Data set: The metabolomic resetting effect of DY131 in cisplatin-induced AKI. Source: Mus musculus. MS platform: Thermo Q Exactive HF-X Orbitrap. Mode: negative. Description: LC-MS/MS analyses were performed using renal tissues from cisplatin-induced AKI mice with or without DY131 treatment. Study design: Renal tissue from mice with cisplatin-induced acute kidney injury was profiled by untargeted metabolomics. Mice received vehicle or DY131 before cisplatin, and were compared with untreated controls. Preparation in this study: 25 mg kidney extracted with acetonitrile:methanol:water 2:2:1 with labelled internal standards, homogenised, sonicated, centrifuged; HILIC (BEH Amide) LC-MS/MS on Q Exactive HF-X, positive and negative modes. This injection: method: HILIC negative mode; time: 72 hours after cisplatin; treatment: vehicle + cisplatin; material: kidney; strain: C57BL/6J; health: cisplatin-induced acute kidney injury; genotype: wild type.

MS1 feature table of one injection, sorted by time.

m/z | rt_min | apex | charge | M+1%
115.039 | 6.51 | 1.6e5 | - | -
164.038 | 6.51 | 6.0e4 | - | -
277.086 | 6.51 | 4.9e4 | - | -
445.131 | 6.51 | 3.1e4 | - | -
80.964 | 6.51 | 2.3e4 | - | -
194.905 | 6.51 | 1.8e4 | - | -
166.983 | 6.52 | 3.5e4 | - | -
278.000 | 6.52 | 1.9e4 | - | -
168.102 | 6.54 | 2.1e4 | - | -
234.975 | 6.54 | 9.3e3 | - | -
102.055 | 6.55 | 1.7e5 | - | -
308.098 | 6.55 | 1.2e5 | - | -
123.055 | 6.55 | 2.2e4 | - | -
120.037 | 6.57 | 1.1e5 | - | -
189.087 | 6.57 | 8.2e4 | - | -
214.071 | 6.57 | 6.6e4 | - | -
216.050 | 6.57 | 3.9e4 | - | -
86.024 | 6.57 | 3.2e4 | - | -
319.026 | 6.57 | 2.5e4 | - | -
253.093 | 6.57 | 1.4e4 | - | -
227.064 | 6.58 | 1.7e5 | - | -
109.039 | 6.58 | 9.3e4 | - | -
167.043 | 6.58 | 8.8e4 | - | -
291.130 | 6.58 | 8.4e4 | - | -
329.086 | 6.58 | 4.1e4 | - | -
212.032 | 6.58 | 3.3e4 | - | -
208.057 | 6.58 | 3.3e4 | - | -
311.168 | 6.58 | 3.2e4 | - | -
140.034 | 6.58 | 2.8e4 | - | -
335.094 | 6.58 | 2.3e4 | - | -
160.024 | 6.58 | 2.1e4 | - | -
528.205 | 6.58 | 2.1e4 | - | -
300.120 | 6.58 | 1.2e4 | - | -
143.034 | 6.60 | 1.4e5 | - | -
125.034 | 6.60 | 7.3e4 | - | -
309.170 | 6.60 | 5.6e4 | - | -
327.181 | 6.60 | 4.7e4 | - | -
284.267 | 6.60 | 2.6e4 | - | -
303.051 | 6.60 | 2.6e4 | - | -
297.243 | 6.60 | 2.5e4 | - | -
253.217 | 6.60 | 2.4e4 | - | -
218.006 | 6.60 | 2.3e4 | - | -
93.033 | 6.60 | 1.7e4 | - | -
237.091 | 6.62 | 1.4e4 | - | -
129.018 | 6.63 | 2.2e5 | - | -
85.028 | 6.63 | 1.8e5 | - | -
377.059 | 6.63 | 1.0e5 | - | -
152.034 | 6.63 | 8.4e4 | - | -
185.081 | 6.63 | 2.9e4 | - | -
272.086 | 6.63 | 2.5e4 | - | -
233.154 | 6.63 | 2.4e4 | - | -
192.066 | 6.63 | 2.1e4 | - | -
210.007 | 6.65 | 8.5e4 | - | -
188.067 | 6.65 | 6.6e4 | - | -
71.013 | 6.65 | 3.9e4 | - | -
158.081 | 6.65 | 3.4e4 | - | -
269.212 | 6.65 | 1.8e4 | - | -
194.081 | 6.65 | 1.7e4 | - | -
241.217 | 6.65 | 1.5e4 | - | -
245.113 | 6.66 | 1.2e5 | - | -
171.102 | 6.66 | 8.5e4 | - | -
355.126 | 6.66 | 6.6e4 | - | -
299.097 | 6.66 | 5.2e4 | - | -
184.060 | 6.66 | 2.1e4 | - | -
214.048 | 6.68 | 1.7e5 | - | -
113.034 | 6.68 | 1.0e5 | - | -
261.037 | 6.68 | 7.8e4 | - | -
189.076 | 6.68 | 6.9e4 | - | -
156.066 | 6.68 | 3.4e4 | - | -
254.015 | 6.68 | 2.0e4 | - | -
380.062 | 6.69 | 1.7e5 | - | -
159.065 | 6.71 | 2.5e5 | - | -
207.014 | 6.71 | 1.2e5 | - | -
305.027 | 6.71 | 3.8e4 | - | -
172.957 | 6.72 | 7.7e4 | - | -
249.055 | 6.72 | 4.8e4 | - | -
369.098 | 6.74 | 5.8e4 | - | -
174.991 | 6.74 | 5.6e4 | - | -
170.045 | 6.75 | 8.6e4 | - | -
256.236 | 6.75 | 5.7e4 | - | -
166.050 | 6.75 | 5.5e4 | - | -
168.980 | 6.75 | 5.1e4 | - | -
152.995 | 6.77 | 2.6e5 | - | -
210.053 | 6.77 | 2.2e5 | - | -
256.095 | 6.77 | 1.9e5 | - | -
257.042 | 6.77 | 1.9e5 | - | -
197.021 | 6.77 | 1.8e5 | - | -
138.019 | 6.77 | 1.2e5 | - | -
253.009 | 6.77 | 9.0e4 | - | -
319.090 | 6.77 | 7.6e4 | - | -
398.119 | 6.77 | 6.7e4 | - | -
292.071 | 6.77 | 6.1e4 | - | -
143.070 | 6.77 | 5.0e4 | - | -
284.090 | 6.77 | 3.8e4 | - | -
114.935 | 6.78 | 2.0e5 | - | -
374.121 | 6.78 | 2.0e5 | - | -
228.064 | 6.78 | 1.8e5 | - | -
125.899 | 6.78 | 7.3e4 | - | -
73.028 | 6.80 | 1.9e5 | - | -
96.968 | 6.80 | 1.0e5 | - | -
102.026 | 6.80 | 9.1e4 | - | -
176.034 | 6.80 | 5.1e4 | - | -
369.043 | 6.81 | 7.4e4 | - | -
200.032 | 6.83 | 1.5e5 | - | -
201.024 | 6.83 | 1.5e5 | - | -
144.065 | 6.83 | 1.4e5 | - | -
327.180 | 6.83 | 6.6e4 | - | -
163.024 | 6.83 | 6.0e4 | - | -
261.036 | 6.83 | 5.5e4 | - | -
401.130 | 6.83 | 4.7e4 | - | -
158.909 | 6.83 | 3.6e4 | - | -
367.104 | 6.84 | 2.2e5 | - | -
159.029 | 6.84 | 1.9e5 | - | -
85.028 | 6.84 | 1.2e5 | - | -
114.018 | 6.84 | 1.2e5 | - | -
177.039 | 6.84 | 8.1e4 | - | -
383.114 | 6.84 | 8.0e4 | - | -
171.102 | 6.86 | 1.0e5 | - | -
105.018 | 6.86 | 4.5e4 | - | -
323.037 | 6.88 | 2.2e5 | - | -
78.958 | 6.88 | 2.0e5 | - | -
221.066 | 6.88 | 9.0e4 | - | -
404.104 | 6.88 | 8.0e4 | - | -
273.072 | 6.88 | 7.4e4 | - | -
216.051 | 6.89 | 2.7e5 | - | -
429.104 | 6.89 | 1.8e5 | - | -
380.058 | 6.89 | 1.7e5 | - | -
140.011 | 6.89 | 1.6e5 | - | -
296.051 | 6.89 | 1.1e5 | - | -
451.086 | 6.91 | 2.6e5 | - | -
143.034 | 6.91 | 1.5e5 | - | -
199.001 | 6.91 | 1.0e5 | - | -
92.024 | 6.91 | 2.5e4 | - | -
539.150 | 6.92 | 8.3e4 | - | -
112.998 | 6.95 | 8.0e4 | - | -
207.050 | 6.95 | 5.1e4 | - | -
122.975 | 6.95 | 3.6e4 | - | -
86.023 | 6.95 | 3.4e4 | - | -
228.048 | 6.97 | 7.3e4 | - | -
244.013 | 6.97 | 7.1e4 | - | -
237.035 | 6.97 | 5.2e4 | - | -
186.040 | 6.97 | 4.4e4 | - | -
159.065 | 6.97 | 3.0e4 | - | -
337.063 | 6.98 | 1.4e5 | - | -
321.093 | 6.98 | 1.1e5 | - | -
615.067 | 6.98 | 6.5e4 | - | -
143.070 | 6.98 | 6.4e4 | - | -
414.044 | 6.98 | 5.5e4 | - | -
377.059 | 6.98 | 3.5e4 | - | -
185.081 | 6.98 | 3.4e4 | - | -
375.019 | 6.98 | 3.1e4 | - | -
297.153 | 6.98 | 3.0e4 | - | -
96.968 | 7.00 | 1.8e5 | - | -
288.120 | 7.00 | 6.8e4 | - | -
391.572 | 7.00 | 5.6e4 | - | -
488.162 | 7.00 | 5.6e4 | - | -
353.037 | 7.00 | 5.2e4 | - | -
282.251 | 7.00 | 2.9e4 | - | -
243.061 | 7.01 | 9.4e4 | - | -
359.044 | 7.01 | 4.0e4 | - | -
131.034 | 7.03 | 1.2e5 | - | -
114.055 | 7.03 | 7.0e4 | - | -
327.181 | 7.03 | 3.2e4 | - | -
231.023 | 7.05 | 5.2e4 | - | -
160.024 | 7.06 | 1.8e5 | - | -
358.125 | 7.06 | 2.4e4 | - | -
297.243 | 7.08 | 2.4e4 | - | -
235.991 | 7.09 | 5.2e4 | - | -
204.050 | 7.09 | 5.1e4 | - | -
256.236 | 7.09 | 4.8e4 | - | -
206.154 | 7.09 | 3.4e4 | - | -
125.034 | 7.09 | 3.1e4 | - | -
159.029 | 7.09 | 2.5e4 | - | -
233.154 | 7.09 | 2.5e4 | - | -
153.029 | 7.09 | 1.5e4 | - | -
236.987 | 7.11 | 1.9e5 | - | -
287.049 | 7.11 | 1.3e5 | - | -
174.051 | 7.11 | 1.1e5 | - | -
314.965 | 7.11 | 7.5e4 | - | -
227.067 | 7.11 | 7.1e4 | - | -
327.001 | 7.11 | 2.8e4 | - | -
71.013 | 7.11 | 2.6e4 | - | -
173.081 | 7.11 | 2.4e4 | - | -
114.018 | 7.12 | 1.1e5 | - | -
163.024 | 7.12 | 7.6e4 | - | -
168.077 | 7.12 | 3.2e4 | - | -
164.071 | 7.12 | 2.2e4 | - | -
261.109 | 7.14 | 4.7e4 | - | -
118.040 | 7.14 | 2.8e4 | - | -
140.034 | 7.14 | 2.0e4 | - | -
226.048 | 7.15 | 1.5e5 | - | -
300.085 | 7.15 | 1.4e5 | - | -
203.030 | 7.15 | 1.3e5 | - | -
619.069 | 7.15 | 5.7e4 | - | -
214.995 | 7.15 | 5.2e4 | - | -
92.024 | 7.15 | 2.2e4 | - | -
247.970 | 7.15 | 2.0e4 | - | -
313.969 | 7.15 | 1.7e4 | - | -
116.070 | 7.17 | 2.1e5 | - | -
196.985 | 7.17 | 1.4e5 | - | -
336.023 | 7.17 | 2.4e4 | - | -
477.074 | 7.17 | 2.0e4 | - | -
321.130 | 7.17 | 1.5e4 | - | -
142.050 | 7.18 | 1.3e5 | - | -
182.042 | 7.18 | 6.5e4 | - | -
406.038 | 7.18 | 1.9e4 | - | -
202.025 | 7.18 | 1.6e4 | - | -
346.055 | 7.18 | 1.5e4 | - | -
468.032 | 7.20 | 2.4e5 | - | -
490.015 | 7.20 | 3.9e4 | - | -
284.267 | 7.20 | 2.6e4 | - | -
169.061 | 7.20 | 2.0e4 | - | -
174.040 | 7.20 | 1.1e4 | - | -
264.108 | 7.21 | 2.5e4 | - | -
199.169 | 7.21 | 1.8e4 | - | -
211.996 | 7.21 | 1.5e4 | - | -
308.187 | 7.21 | 8.6e3 | - | -
226.995 | 7.23 | 1.0e5 | - | -
174.991 | 7.23 | 5.3e4 | - | -
299.984 | 7.23 | 4.4e4 | - | -
231.062 | 7.23 | 3.7e4 | - | -
189.051 | 7.23 | 3.1e4 | - | -
154.061 | 7.25 | 2.1e5 | - | -
100.003 | 7.25 | 2.4e4 | - | -
837.092 | 7.25 | 1.6e4 | - | -
418.042 | 7.26 | 7.9e4 | 2 | 31
563.031 | 7.26 | 2.4e4 | - | -
305.135 | 7.26 | 2.0e4 | - | -
193.038 | 7.26 | 1.6e4 | - | -
542.081 | 7.28 | 8.1e4 | - | -
172.957 | 7.28 | 6.7e4 | - | -
243.027 | 7.28 | 6.2e4 | - | -
386.033 | 7.28 | 2.7e4 | - | -
298.033 | 7.28 | 2.5e4 | - | -
196.993 | 7.28 | 2.0e4 | - | -
296.037 | 7.29 | 1.0e5 | - | -
256.022 | 7.29 | 2.6e4 | - | -
112.936 | 7.31 | 2.0e5 | - | -
257.007 | 7.31 | 1.5e5 | - | -
247.093 | 7.31 | 8.6e4 | - | -
329.011 | 7.32 | 1.6e5 | - | -
171.005 | 7.32 | 1.1e5 | - | -
449.080 | 7.32 | 4.5e4 | - | -
274.104 | 7.32 | 3.9e4 | - | -
118.040 | 7.32 | 3.4e4 | - | -
231.941 | 7.32 | 1.9e4 | - | -
160.910 | 7.32 | 1.7e4 | - | -
307.114 | 7.34 | 8.9e4 | - | -
158.008 | 7.34 | 7.2e4 | - | -
234.061 | 7.34 | 2.7e4 | - | -
572.090 | 7.34 | 1.6e4 | - | -
326.197 | 7.34 | 1.1e4 | - | -
188.962 | 7.36 | 1.7e5 | - | -
168.006 | 7.36 | 9.1e4 | - | -
282.944 | 7.36 | 5.6e4 | - | -
222.977 | 7.36 | 3.8e4 | - | -
437.036 | 7.36 | 3.5e4 | - | -
395.022 | 7.36 | 2.1e4 | - | -
286.016 | 7.36 | 1.9e4 | - | -
578.042 | 7.36 | 1.8e4 | - | -
264.933 | 7.36 | 1.4e4 | - | -
82.953 | 7.37 | 4.7e4 | - | -
266.939 | 7.37 | 4.0e4 | - | -
321.130 | 7.37 | 2.0e4 | - | -
378.061 | 7.37 | 1.7e4 | - | -
270.938 | 7.37 | 1.5e4 | - | -
294.029 | 7.37 | 1.2e4 | - | -
105.959 | 7.37 | 9.3e3 | - | -
573.075 | 7.39 | 1.3e5 | - | -
279.566 | 7.39 | 7.2e4 | - | -
338.000 | 7.39 | 6.1e4 | - | -
227.103 | 7.39 | 5.1e4 | - | -
260.957 | 7.39 | 5.1e4 | - | -
150.055 | 7.39 | 2.3e4 | - | -
164.071 | 7.39 | 2.2e4 | - | -
91.029 | 7.39 | 2.2e4 | - | -
229.082 | 7.39 | 1.9e4 | - | -
172.097 | 7.39 | 1.6e4 | - | -
309.969 | 7.39 | 1.5e4 | - | -
191.019 | 7.40 | 6.5e4 | - | -
580.046 | 7.40 | 5.9e4 | - | -
210.910 | 7.40 | 5.0e4 | - | -
242.936 | 7.40 | 4.3e4 | - | -
506.102 | 7.40 | 4.1e4 | - | -
173.081 | 7.40 | 2.6e4 | - | -
452.080 | 7.40 | 2.0e4 | - | -
233.154 | 7.40 | 1.7e4 | - | -
180.062 | 7.42 | 7.0e4 | - | -
498.042 | 7.42 | 6.0e4 | - | -
174.991 | 7.42 | 4.4e4 | - | -
311.169 | 7.42 | 4.3e4 | - | -
528.053 | 7.42 | 4.2e4 | - | -
194.081 | 7.42 | 2.0e4 | - | -
403.555 | 7.43 | 6.8e4 | 2 | 39
95.951 | 7.43 | 4.8e4 | - | -
458.048 | 7.43 | 2.5e4 | - | -
162.892 | 7.43 | 1.7e4 | - | -
560.080 | 7.45 | 2.6e5 | - | -
516.052 | 7.45 | 1.2e5 | - | -
283.104 | 7.45 | 1.0e5 | - | -
310.855 | 7.45 | 2.7e4 | - | -
430.074 | 7.45 | 2.4e4 | - | -
293.176 | 7.45 | 2.0e4 | - | -
242.006 | 7.45 | 1.8e4 | - | -
303.232 | 7.45 | 1.6e4 | - | -
202.025 | 7.45 | 1.6e4 | - | -
241.022 | 7.47 | 2.1e5 | - | -
546.063 | 7.47 | 5.0e4 | - | -
309.856 | 7.47 | 2.4e4 | - | -
349.017 | 7.47 | 2.0e4 | - | -
188.019 | 7.48 | 6.5e4 | - | -
483.042 | 7.48 | 4.4e4 | - | -
480.075 | 7.48 | 1.7e4 | - | -
314.857 | 7.48 | 1.4e4 | - | -
557.079 | 7.50 | 1.1e5 | - | -
501.053 | 7.50 | 9.6e4 | - | -
319.009 | 7.50 | 8.7e4 | - | -
288.949 | 7.50 | 5.9e4 | - | -
253.086 | 7.50 | 5.3e4 | - | -
312.855 | 7.50 | 4.6e4 | - | -
428.059 | 7.50 | 4.1e4 | - | -
297.152 | 7.50 | 2.7e4 | - | -
238.869 | 7.50 | 1.4e4 | - | -
422.025 | 7.51 | 9.6e4 | - | -
184.001 | 7.51 | 9.6e4 | - | -
114.055 | 7.51 | 5.5e4 | - | -
231.968 | 7.51 | 5.3e4 | - | -
209.030 | 7.51 | 3.2e4 | - | -
210.972 | 7.51 | 2.5e4 | - | -
86.023 | 7.51 | 2.4e4 | - | -
444.022 | 7.53 | 2.0e5 | - | -
233.077 | 7.53 | 1.2e5 | - | -
175.936 | 7.54 | 5.9e4 | - | -
176.916 | 7.56 | 2.5e5 | - | -
195.926 | 7.56 | 2.0e5 | - | -
96.697 | 7.56 | 1.5e5 | - | -
79.956 | 7.56 | 1.0e5 | - | -
287.016 | 7.56 | 9.8e4 | - | -
336.036 | 7.56 | 5.9e4 | - | -
248.983 | 7.56 | 5.3e4 | - | -
336.859 | 7.56 | 3.4e4 | - | -
496.072 | 7.57 | 1.2e5 | - | -
168.990 | 7.57 | 6.6e4 | - | -
328.940 | 7.57 | 6.5e4 | - | -
232.882 | 7.57 | 4.8e4 | - | -
384.984 | 7.57 | 3.7e4 | - | -
168.077 | 7.57 | 2.4e4 | - | -
266.957 | 7.59 | 9.2e4 | - | -
157.122 | 7.59 | 6.9e4 | - | -
343.020 | 7.59 | 4.3e4 | - | -
662.101 | 7.61 | 1.5e5 | - | -
261.002 | 7.61 | 7.3e4 | - | -
252.914 | 7.61 | 7.0e4 | - | -
296.914 | 7.62 | 8.4e4 | - | -
250.144 | 7.62 | 2.7e4 | - | -
333.058 | 7.64 | 2.6e5 | - | -
254.958 | 7.64 | 1.2e5 | - | -
278.967 | 7.64 | 9.6e4 | - | -
310.993 | 7.64 | 9.1e4 | - | -
338.934 | 7.64 | 6.3e4 | - | -
370.960 | 7.64 | 3.8e4 | - | -
184.001 | 7.64 | 2.0e4 | - | -
85.028 | 7.65 | 1.9e5 | - | -
187.024 | 7.65 | 1.4e5 | - | -
143.034 | 7.65 | 6.9e4 | - | -
419.541 | 7.65 | 3.5e4 | - | -
246.985 | 7.65 | 2.8e4 | - | -
122.975 | 7.65 | 2.5e4 | - | -
622.069 | 7.65 | 2.3e4 | - | -
293.176 | 7.65 | 2.1e4 | - | -
159.065 | 7.65 | 2.1e4 | - | -
326.978 | 7.67 | 1.9e5 | - | -
211.001 | 7.67 | 8.7e4 | - | -
260.088 | 7.67 | 5.7e4 | - | -
214.012 | 7.67 | 4.6e4 | - | -
296.008 | 7.67 | 4.2e4 | - | -
401.024 | 7.67 | 2.8e4 | - | -
322.045 | 7.67 | 2.3e4 | - | -
314.857 | 7.67 | 2.2e4 | - | -
509.101 | 7.67 | 1.7e4 | - | -
383.012 | 7.68 | 7.8e4 | - | -
373.066 | 7.68 | 1.6e4 | - | -
372.023 | 7.70 | 9.7e4 | - | -
463.016 | 7.70 | 5.1e4 | - | -
242.006 | 7.70 | 4.7e4 | - | -
310.854 | 7.70 | 3.7e4 | - | -
266.088 | 7.70 | 2.6e4 | - | -
308.854 | 7.70 | 2.1e4 | - | -
162.892 | 7.70 | 1.7e4 | - | -
250.011 | 7.70 | 1.4e4 | - | -
256.045 | 7.72 | 8.5e4 | - | -
212.056 | 7.72 | 4.5e4 | - | -
280.060 | 7.72 | 4.2e4 | - | -
306.049 | 7.72 | 2.5e4 | - | -
446.070 | 7.73 | 2.5e5 | - | -
361.066 | 7.73 | 2.4e5 | - | -
547.119 | 7.73 | 1.9e5 | - | -
226.012 | 7.73 | 1.3e5 | - | -
484.026 | 7.73 | 1.3e5 | - | -
464.079 | 7.73 | 8.8e4 | - | -
